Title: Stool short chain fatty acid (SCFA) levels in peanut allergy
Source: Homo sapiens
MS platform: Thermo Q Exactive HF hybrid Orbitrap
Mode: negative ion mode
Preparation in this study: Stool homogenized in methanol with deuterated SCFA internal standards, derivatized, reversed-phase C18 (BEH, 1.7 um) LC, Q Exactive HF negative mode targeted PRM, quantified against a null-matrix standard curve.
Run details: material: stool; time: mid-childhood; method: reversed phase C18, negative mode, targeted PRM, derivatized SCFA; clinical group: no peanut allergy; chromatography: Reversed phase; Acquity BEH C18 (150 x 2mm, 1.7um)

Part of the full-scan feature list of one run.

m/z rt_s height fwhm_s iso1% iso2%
178.081 311 1.9e4 4 - -
170.870 311 1.7e4 2 - -
271.105 311 2.1e4 3 - -
320.111 311 2.1e4 7 - -
174.051 311 2.1e4 4 - -
249.111 311 2.1e4 3 - -
258.063 311 2.0e4 2 - -
254.105 311 1.8e4 2 - -
258.111 311 1.8e4 2 - -
304.914 312 2.1e4 16 - -
182.921 312 1.9e4 6 - -
326.101 312 1.8e4 7 - -
255.110 312 2.0e4 3 - -
309.122 312 2.0e4 4 - -
329.101 312 1.7e4 3 - -
277.094 312 2.0e4 3 - -
152.001 312 1.7e4 5 - -
272.116 313 2.0e4 5 - -
226.047 313 1.9e4 5 - -
160.070 313 1.9e4 3 - -
310.116 313 1.8e4 4 - -
172.072 313 2.3e4 7 - -
196.062 313 4.6e4 74 - -
171.030 313 2.7e4 61 - -
324.122 313 2.4e4 8 - -
180.957 313 2.4e4 3 - -
320.100 313 1.8e4 8 - -
171.077 313 1.8e4 2 - -
189.089 313 1.8e4 6 - -
196.083 313 1.8e4 3 - -
246.886 313 1.8e4 4 - -
191.946 313 1.7e4 8 - -
156.940 313 1.7e4 3 - -
340.116 313 2.7e4 13 - -
323.111 313 2.5e4 14 - -
211.062 313 2.5e4 9 - -
288.122 313 2.4e4 6 - -
203.076 313 2.3e4 23 - -
188.067 313 2.2e4 2 - -
299.126 313 2.2e4 9 - -
294.121 313 2.2e4 22 - -
347.111 313 2.1e4 2 - -
206.076 313 2.1e4 8 - -
254.079 313 2.0e4 2 - -
346.127 313 2.0e4 11 - -
205.937 314 2.4e4 2 - -
161.055 314 2.4e4 9 - -
178.081 314 1.9e4 3 - -
259.084 314 1.8e4 6 - -
219.100 314 2.8e4 24 - -
212.983 314 2.5e4 8 - -
254.105 314 2.4e4 3 - -
339.132 314 2.3e4 3 - -
238.073 314 2.3e4 6 - -
333.132 314 1.9e4 4 - -
341.112 314 1.9e4 3 - -
333.096 314 1.8e4 3 - -
206.033 314 1.7e4 4 - -
226.058 314 1.6e4 3 - -
188.067 315 2.6e4 2 - -
208.934 315 2.3e4 10 - -
240.099 315 1.6e4 4 - -
194.093 315 2.2e4 6 - -
160.070 315 1.5e4 3 - -
263.104 315 3.8e4 50 - -
181.051 315 1.8e4 4 - -
322.116 316 1.5e4 3 - -
231.052 316 1.6e4 1 - -
275.126 316 2.2e4 6 - -
258.111 316 1.8e4 3 - -
191.946 316 1.8e4 3 - -
216.830 317 2.0e4 23 - -
261.851 317 1.9e4 2 - -
275.880 317 1.8e4 2 - -
262.912 317 2.0e4 10 - -
150.946 317 1.6e4 5 - -
238.931 317 2.3e4 17 - -
272.115 317 2.1e4 11 - -
216.937 317 1.8e4 3 - -
208.934 318 2.3e4 5 - -
228.955 318 1.7e4 3 - -
256.069 318 1.5e4 4 - -
237.930 318 2.0e4 6 - -
160.014 318 1.6e4 5 - -
181.036 318 2.0e4 11 - -
202.083 318 1.8e4 6 - -
182.921 319 1.9e4 4 - -
342.132 319 2.3e4 5 - -
355.127 319 2.1e4 6 - -
180.957 319 2.0e4 9 - -
263.004 319 1.5e4 1 - -
294.953 319 2.1e4 15 - -
154.927 319 1.7e4 2 - -
212.982 319 1.6e4 3 - -
399.054 320 2.7e4 5 - -
244.095 320 2.4e4 47 - -
326.074 320 2.3e4 5 - -
321.037 320 3.6e4 5 - -
172.072 320 2.5e4 3 - -
261.099 320 2.2e4 19 - -
193.036 320 2.2e4 22 - -
301.052 320 2.1e4 5 - -
260.090 320 2.0e4 22 - -
381.015 320 2.0e4 3 - -
306.121 320 1.7e4 3 - -
361.046 321 4.7e4 6 - -
262.071 321 3.3e4 6 - -
299.126 321 2.1e4 8 - -
174.051 321 2.0e4 2 - -
310.116 321 1.9e4 5 - -
186.044 321 1.9e4 9 - -
393.037 321 3.2e4 5 - -
408.001 321 3.0e4 5 - -
228.052 321 2.3e4 16 - -
172.072 321 2.5e4 3 - -
202.083 321 2.1e4 2 - -
231.063 321 2.0e4 1 - -
156.940 321 2.0e4 3 - -
333.132 321 1.9e4 4 - -
355.127 321 1.8e4 2 - -
279.110 321 1.7e4 1 - -
161.055 321 2.7e4 10 - -
347.111 321 2.7e4 8 - -
304.116 321 2.7e4 6 - -
251.090 321 2.6e4 46 - -
178.081 321 2.5e4 3 - -
194.093 321 2.4e4 23 - -
188.067 321 2.3e4 12 - -
171.933 321 2.3e4 21 - -
174.025 321 2.1e4 74 - -
255.110 321 2.1e4 3 - -
265.083 321 2.1e4 4 - -
358.127 321 2.0e4 17 - -
254.079 321 2.0e4 5 - -
217.050 321 2.0e4 4 - -
160.014 321 2.0e4 2 - -
249.110 321 1.9e4 2 - -
240.099 321 1.9e4 3 - -
309.095 321 1.9e4 1 - -
333.095 321 1.9e4 3 - -
280.069 321 1.6e4 3 - -
209.104 322 2.5e4 31 - -
206.076 322 1.9e4 5 - -
268.069 322 1.9e4 6 - -
353.896 322 1.8e4 8 - -
208.934 322 2.5e4 3 - -
168.989 322 1.7e4 5 - -
342.132 322 2.7e4 7 - -
224.094 322 2.1e4 6 - -
339.132 322 2.0e4 12 - -
181.051 322 1.9e4 4 - -
187.073 323 1.9e4 5 - -
258.063 323 1.7e4 3 - -
191.930 323 2.8e4 13 - -
208.934 323 2.4e4 2 - -
246.886 323 1.9e4 6 - -
237.930 323 1.7e4 2 - -
215.079 324 2.5e4 6 - -
281.100 324 2.1e4 9 - -
275.880 324 1.7e4 6 - -
335.111 324 1.9e4 11 - -
228.955 324 1.8e4 2 - -
288.937 324 1.7e4 2 - -
313.117 324 1.6e4 2 - -
325.117 324 2.5e4 14 - -
199.047 324 2.1e4 28 - -
228.099 324 2.0e4 3 - -
281.116 324 1.9e4 5 - -
154.927 324 1.7e4 2 - -
197.083 324 1.5e4 2 - -
215.105 324 1.7e4 2 - -
249.110 324 1.5e4 3 - -
163.070 325 2.7e4 24 - -
189.089 325 2.0e4 3 - -
217.865 325 1.8e4 2 - -
175.027 325 1.8e4 3 - -
198.997 325 1.7e4 6 - -
306.121 325 2.1e4 14 - -
326.101 325 2.1e4 7 - -
187.039 325 1.6e4 2 - -
181.051 326 2.0e4 3 - -
299.101 326 1.7e4 3 - -
226.058 326 1.7e4 4 - -
284.127 326 1.6e4 3 - -
208.933 326 2.2e4 6 - -
172.072 326 2.0e4 3 - -
190.888 326 1.3e4 4 - -
255.110 326 1.8e4 3 - -
170.870 326 1.6e4 7 - -
420.273 327 2.1e4 3 - -
259.084 327 1.6e4 2 - -
329.101 327 1.7e4 2 - -
333.132 327 1.5e4 2 - -
340.117 328 2.2e4 5 - -
321.095 328 2.2e4 11 - -
160.070 328 2.2e4 9 - -
161.055 328 2.1e4 6 - -
347.111 328 2.0e4 2 - -
226.050 328 1.9e4 4 - -
189.089 328 1.7e4 2 - -
